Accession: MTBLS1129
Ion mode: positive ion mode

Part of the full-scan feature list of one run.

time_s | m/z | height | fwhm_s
211 | 426.187 | 1.9e4 | 3
211 | 188.920 | 1.5e4 | 1
211 | 318.878 | 1.5e4 | 2
211 | 273.955 | 1.2e4 | 11
211 | 229.142 | 5.5e3 | 10
212 | 255.945 | 1.6e4 | 44
212 | 112.978 | 1.5e4 | 241
212 | 272.936 | 9.2e3 | 7
213 | 712.054 | 2.5e4 | 3
213 | 171.149 | 2.1e4 | 3
213 | 237.002 | 5.0e3 | 4
213 | 218.977 | 4.4e3 | 11
213 | 679.357 | 4.1e3 | 2
213 | 712.048 | 2.6e4 | 2
214 | 678.573 | 8.8e3 | 2
214 | 678.773 | 7.6e3 | 2
214 | 847.961 | 6.9e3 | 2
214 | 678.972 | 5.5e3 | 3
214 | 678.370 | 5.2e3 | 2
214 | 686.162 | 3.6e3 | 2
214 | 648.765 | 7.5e3 | 2
214 | 273.951 | 4.4e3 | 4
215 | 747.724 | 4.0e3 | 3
215 | 199.188 | 5.1e3 | 158
215 | 815.603 | 4.5e3 | 4
216 | 471.580 | 3.6e3 | 2
216 | 476.908 | 2.0e4 | 2
216 | 714.854 | 1.7e4 | 2
216 | 706.872 | 1.7e4 | 2
216 | 613.343 | 1.2e4 | 2
216 | 725.845 | 5.0e3 | 2
216 | 489.557 | 4.1e3 | 2
216 | 733.829 | 4.0e3 | 2
216 | 896.962 | 4.4e3 | 3
217 | 607.552 | 8.3e3 | 2
217 | 607.301 | 6.2e3 | 3
217 | 236.168 | 5.8e3 | 5
217 | 151.033 | 5.3e3 | 3
217 | 129.978 | 4.4e3 | 194
217 | 809.397 | 4.0e3 | 2
217 | 149.060 | 1.5e4 | 2
217 | 295.050 | 4.5e3 | 3
217 | 217.104 | 4.3e3 | 4
218 | 525.052 | 1.0e4 | 3
218 | 861.424 | 2.4e4 | 2
218 | 656.060 | 1.4e4 | 3
218 | 655.808 | 9.8e3 | 3
218 | 525.255 | 8.8e3 | 3
218 | 524.854 | 8.8e3 | 2
218 | 525.455 | 5.3e3 | 2
218 | 874.075 | 5.0e3 | 3
218 | 312.153 | 5.4e3 | 2
219 | 126.991 | 5.0e3 | 68
219 | 90.526 | 4.9e3 | 154
219 | 768.256 | 5.5e3 | 2
219 | 768.420 | 7.1e3 | 2
219 | 331.204 | 5.7e3 | 2
219 | 922.108 | 5.6e3 | 2
219 | 234.206 | 5.2e3 | 3
219 | 921.702 | 4.6e3 | 3
219 | 922.305 | 4.0e3 | 2
219 | 921.907 | 5.4e3 | 2
220 | 273.951 | 4.4e3 | 3
220 | 703.573 | 4.1e3 | 21
221 | 885.085 | 5.8e3 | 2
221 | 737.065 | 4.2e3 | 2
221 | 884.680 | 9.8e3 | 2
221 | 737.407 | 9.4e3 | 2
221 | 884.877 | 7.2e3 | 3
221 | 884.480 | 6.7e3 | 3
221 | 737.239 | 6.1e3 | 3
221 | 737.733 | 5.3e3 | 3
221 | 760.580 | 3.9e3 | 12
222 | 257.975 | 4.5e3 | 9
222 | 272.936 | 9.5e3 | 7
222 | 273.955 | 4.8e3 | 11
222 | 593.333 | 1.5e4 | 2
222 | 218.151 | 5.4e3 | 9
224 | 595.348 | 2.5e4 | 2
224 | 591.317 | 4.8e3 | 2
225 | 337.227 | 9.2e3 | 2
225 | 256.954 | 3.7e3 | 12
225 | 272.933 | 8.8e3 | 3
225 | 326.085 | 5.3e3 | 2
226 | 257.979 | 4.4e3 | 4
226 | 762.245 | 2.8e4 | 3
226 | 913.691 | 1.4e4 | 3
226 | 658.631 | 4.8e3 | 3
226 | 853.254 | 4.7e3 | 2
226 | 918.688 | 4.6e3 | 2
226 | 658.492 | 3.8e3 | 2
226 | 914.494 | 2.7e4 | 2
226 | 761.581 | 1.6e4 | 3
226 | 914.695 | 1.6e4 | 3
226 | 768.234 | 1.1e4 | 2
226 | 921.685 | 9.4e3 | 3
226 | 768.071 | 9.3e3 | 2
226 | 921.880 | 8.7e3 | 2
226 | 921.478 | 7.5e3 | 2
226 | 922.083 | 5.7e3 | 3
226 | 989.517 | 5.6e3 | 3
226 | 892.991 | 5.0e3 | 2
226 | 853.665 | 5.0e3 | 2
226 | 765.413 | 4.1e3 | 2
226 | 765.571 | 4.0e3 | 3
226 | 747.403 | 3.9e3 | 2
226 | 765.739 | 3.7e3 | 2
226 | 922.289 | 3.7e3 | 2
227 | 918.496 | 4.3e3 | 2
227 | 658.778 | 4.1e3 | 3
228 | 385.146 | 1.7e4 | 2
228 | 282.907 | 3.6e3 | 6
228 | 272.936 | 9.0e3 | 14
228 | 461.148 | 1.5e4 | 2
228 | 391.161 | 6.9e3 | 2
228 | 236.999 | 5.2e3 | 36
228 | 463.145 | 4.8e3 | 2
228 | 439.166 | 3.9e3 | 2
228 | 732.552 | 3.8e3 | 14
229 | 818.732 | 6.6e3 | 3
229 | 844.253 | 7.5e3 | 2
229 | 204.174 | 6.1e3 | 2
229 | 844.046 | 5.6e3 | 3
230 | 676.798 | 1.3e4 | 2
230 | 657.823 | 8.8e3 | 2
230 | 844.452 | 6.0e3 | 2
230 | 668.807 | 3.8e3 | 1
230 | 315.177 | 4.1e3 | 4
230 | 758.567 | 1.5e4 | 24
231 | 785.378 | 5.5e3 | 3
231 | 398.762 | 5.1e3 | 25
231 | 361.201 | 4.9e3 | 2
231 | 785.718 | 3.6e3 | 3
232 | 218.154 | 4.7e3 | 3
232 | 257.975 | 4.3e3 | 4
232 | 273.958 | 4.3e3 | 3
232 | 272.933 | 8.3e3 | 5
232 | 950.637 | 3.6e3 | 3
232 | 732.554 | 4.0e3 | 6
233 | 273.955 | 4.0e3 | 3
234 | 759.570 | 6.2e3 | 23
234 | 916.915 | 3.9e3 | 3
234 | 780.551 | 6.4e3 | 19
234 | 282.903 | 3.6e3 | 2
235 | 784.582 | 6.8e3 | 21
236 | 782.564 | 6.8e3 | 21
236 | 701.640 | 4.7e3 | 2
236 | 873.267 | 7.5e3 | 2
236 | 806.565 | 4.8e3 | 13
237 | 760.582 | 8.6e3 | 15
237 | 960.449 | 6.2e3 | 2
237 | 847.704 | 3.8e3 | 3
237 | 785.590 | 6.7e3 | 9
237 | 701.892 | 3.7e3 | 2
238 | 797.216 | 4.7e3 | 2
238 | 761.587 | 4.0e3 | 14
239 | 781.554 | 4.0e3 | 7
239 | 942.166 | 4.6e3 | 5
239 | 218.977 | 3.5e3 | 3
240 | 714.711 | 4.2e3 | 2
241 | 237.002 | 4.7e3 | 9
241 | 241.981 | 2.4e4 | 2
241 | 316.054 | 1.9e4 | 1
241 | 188.919 | 1.3e4 | 1
241 | 231.907 | 9.3e3 | 74
241 | 216.950 | 3.9e3 | 11
241 | 229.143 | 3.6e3 | 9
241 | 282.903 | 3.6e3 | 11
242 | 786.594 | 5.0e3 | 13
242 | 273.955 | 3.8e3 | 3
243 | 177.955 | 4.3e3 | 9
244 | 788.620 | 4.6e3 | 3
245 | 847.285 | 4.6e3 | 3
245 | 177.950 | 3.9e3 | 4
245 | 846.954 | 6.4e3 | 3
245 | 847.303 | 3.6e3 | 3
245 | 846.775 | 4.3e3 | 3
247 | 989.681 | 4.7e3 | 3
247 | 788.623 | 4.3e3 | 4
248 | 296.117 | 6.6e3 | 2
248 | 782.568 | 4.9e3 | 3
248 | 299.110 | 6.2e3 | 3
248 | 810.599 | 3.9e3 | 9
248 | 987.644 | 6.8e3 | 3
248 | 987.769 | 5.0e3 | 2
248 | 989.116 | 4.3e3 | 3
249 | 989.998 | 5.9e3 | 3
249 | 884.839 | 4.6e3 | 4
249 | 991.343 | 3.9e3 | 3
249 | 780.552 | 4.4e3 | 6
249 | 932.836 | 4.2e3 | 4
250 | 933.725 | 6.3e3 | 5
250 | 988.995 | 6.2e3 | 3
250 | 782.559 | 4.3e3 | 5
250 | 375.236 | 5.0e3 | 2
252 | 213.145 | 4.8e3 | 2
253 | 788.623 | 3.7e3 | 3
253 | 272.933 | 7.1e3 | 4
253 | 357.137 | 4.5e3 | 3
253 | 487.152 | 4.2e3 | 2
